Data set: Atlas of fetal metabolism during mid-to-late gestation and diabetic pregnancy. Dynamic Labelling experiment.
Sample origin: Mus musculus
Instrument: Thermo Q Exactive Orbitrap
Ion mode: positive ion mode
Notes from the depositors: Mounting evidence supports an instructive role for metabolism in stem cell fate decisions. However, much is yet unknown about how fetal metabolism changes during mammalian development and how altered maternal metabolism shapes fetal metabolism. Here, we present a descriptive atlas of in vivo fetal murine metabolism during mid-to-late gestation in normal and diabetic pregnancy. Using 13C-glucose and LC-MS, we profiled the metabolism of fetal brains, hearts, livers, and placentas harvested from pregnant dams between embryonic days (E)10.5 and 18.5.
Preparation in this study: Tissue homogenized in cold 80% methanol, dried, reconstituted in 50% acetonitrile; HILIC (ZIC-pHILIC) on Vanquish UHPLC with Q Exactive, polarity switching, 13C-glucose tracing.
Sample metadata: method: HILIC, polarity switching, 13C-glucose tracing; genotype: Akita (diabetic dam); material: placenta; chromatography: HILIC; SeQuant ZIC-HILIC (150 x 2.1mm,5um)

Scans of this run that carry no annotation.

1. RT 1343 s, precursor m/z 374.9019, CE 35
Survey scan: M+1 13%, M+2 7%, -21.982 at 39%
[61.2192,82]  [75.3671,77]  [76.7525,73]  [98.0803,82]  [108.5820,81]  [289.2423,100]

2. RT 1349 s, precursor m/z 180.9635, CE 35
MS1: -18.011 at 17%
[71.8813,5]  [78.4576,6]  [93.7632,6]  [104.5515,6]  [124.3643,6]  [138.4694,6]  [151.4938,7]  [180.9639,100]

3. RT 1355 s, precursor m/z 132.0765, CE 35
[65.7929,32]  [86.3430,43]  [90.0552,100]  [90.7775,39]  [126.8852,38]  [128.4563,38]  [132.0764,54]

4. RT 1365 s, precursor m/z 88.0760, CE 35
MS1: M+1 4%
[70.0656,23]  [88.0760,100]

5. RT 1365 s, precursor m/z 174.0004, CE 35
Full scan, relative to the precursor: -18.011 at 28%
[57.3823,54]  [57.6237,53]  [58.0619,57]  [62.0638,63]  [70.8621,54]  [77.1285,61]  [85.7473,54]  [104.4704,53]  [174.0011,100]

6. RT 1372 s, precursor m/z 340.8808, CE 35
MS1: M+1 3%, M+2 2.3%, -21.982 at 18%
[128.9534,100]  [234.9168,3]

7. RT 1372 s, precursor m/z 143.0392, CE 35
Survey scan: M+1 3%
[80.9347,5]  [93.1258,6]  [97.0078,13]  [120.0236,100]  [143.0393,63]

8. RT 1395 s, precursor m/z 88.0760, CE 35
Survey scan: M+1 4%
[70.0657,25]  [88.0761,100]

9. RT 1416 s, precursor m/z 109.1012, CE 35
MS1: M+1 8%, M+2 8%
[67.0547,88]  [109.1013,100]

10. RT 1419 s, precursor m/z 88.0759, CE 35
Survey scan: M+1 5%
[68.0794,1]  [70.0657,26]  [76.9072,1]  [88.0760,100]

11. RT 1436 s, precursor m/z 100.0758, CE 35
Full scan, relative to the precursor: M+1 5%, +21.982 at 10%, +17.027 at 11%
[83.0858,8]  [100.0759,100]

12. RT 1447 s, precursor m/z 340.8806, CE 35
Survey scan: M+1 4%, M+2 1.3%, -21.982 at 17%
[128.9534,100]  [234.9182,4]

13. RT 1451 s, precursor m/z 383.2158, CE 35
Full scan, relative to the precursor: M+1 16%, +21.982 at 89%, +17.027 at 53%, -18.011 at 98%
[54.0633,6]  [76.3572,5]  [95.8419,6]  [122.5492,5]  [128.9536,10]  [193.1332,100]  [307.6010,6]

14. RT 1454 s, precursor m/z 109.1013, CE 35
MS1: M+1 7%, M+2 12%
[67.0548,100]  [109.1014,96]

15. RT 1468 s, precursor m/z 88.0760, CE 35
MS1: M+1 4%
[56.3305,1]  [62.7341,1]  [69.6725,1]  [70.0657,22]  [88.0760,100]

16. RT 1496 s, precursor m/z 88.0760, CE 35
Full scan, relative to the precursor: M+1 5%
[70.0657,22]  [75.9230,1]  [85.0123,1]  [88.0760,100]

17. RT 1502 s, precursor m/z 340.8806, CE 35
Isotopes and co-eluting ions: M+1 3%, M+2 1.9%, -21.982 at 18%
[128.9534,100]  [234.9177,2]

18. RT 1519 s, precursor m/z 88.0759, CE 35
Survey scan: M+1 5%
[70.0657,22]  [88.0761,100]

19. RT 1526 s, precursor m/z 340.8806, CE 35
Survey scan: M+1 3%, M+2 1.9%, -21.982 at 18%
[128.9534,100]  [234.9179,2]

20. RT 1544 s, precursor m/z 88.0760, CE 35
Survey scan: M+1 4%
[55.9423,1]  [57.9619,1]  [70.0657,27]  [74.9595,1]  [88.0760,100]

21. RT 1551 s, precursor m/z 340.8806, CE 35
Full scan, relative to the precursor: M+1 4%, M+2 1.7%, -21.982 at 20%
[128.9534,100]  [234.9174,2]

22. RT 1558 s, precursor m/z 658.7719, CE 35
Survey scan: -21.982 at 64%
[52.3732,5]  [54.7824,5]  [82.2470,5]  [87.2067,6]  [91.2366,12]  [99.1406,6]  [99.7631,6]  [100.9186,6]  [111.5893,7]  [128.9533,100]  [155.7258,6]  [308.3708,6]

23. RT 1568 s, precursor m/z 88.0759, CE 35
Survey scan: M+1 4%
[57.0890,1]  [70.0657,29]  [88.0760,100]

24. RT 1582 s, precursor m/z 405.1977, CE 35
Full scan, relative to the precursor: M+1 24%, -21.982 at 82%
[59.7023,23]  [61.2976,21]  [61.6395,21]  [79.3378,24]  [87.0178,26]  [91.2359,48]  [167.4454,25]  [300.5400,28]  [335.1584,62]  [405.1989,100]

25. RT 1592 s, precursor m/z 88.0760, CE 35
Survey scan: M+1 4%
[61.9700,1]  [65.1555,2]  [70.0656,26]  [88.0760,100]

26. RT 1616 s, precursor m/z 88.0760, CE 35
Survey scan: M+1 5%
[57.7621,1]  [70.0657,24]  [75.4962,1]  [77.3543,1]  [83.5174,2]  [88.0761,100]

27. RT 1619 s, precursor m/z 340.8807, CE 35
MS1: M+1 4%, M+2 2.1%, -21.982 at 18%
[128.9534,100]  [234.9175,3]

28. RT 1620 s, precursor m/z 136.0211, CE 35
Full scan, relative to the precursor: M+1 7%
[50.4784,4]  [75.2837,4]  [85.9374,4]  [104.2268,4]  [106.7195,5]  [136.0214,100]

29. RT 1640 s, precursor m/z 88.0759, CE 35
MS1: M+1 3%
[70.0657,26]  [73.1076,2]  [88.0760,100]

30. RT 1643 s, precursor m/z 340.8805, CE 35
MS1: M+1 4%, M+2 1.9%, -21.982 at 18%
[128.9533,100]  [234.9171,3]

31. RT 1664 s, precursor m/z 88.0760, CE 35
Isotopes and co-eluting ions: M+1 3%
[66.9922,1]  [70.0657,25]  [80.9991,1]  [88.0760,100]

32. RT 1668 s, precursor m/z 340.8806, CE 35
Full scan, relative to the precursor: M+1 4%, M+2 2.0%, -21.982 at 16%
[128.9534,100]  [234.9172,3]
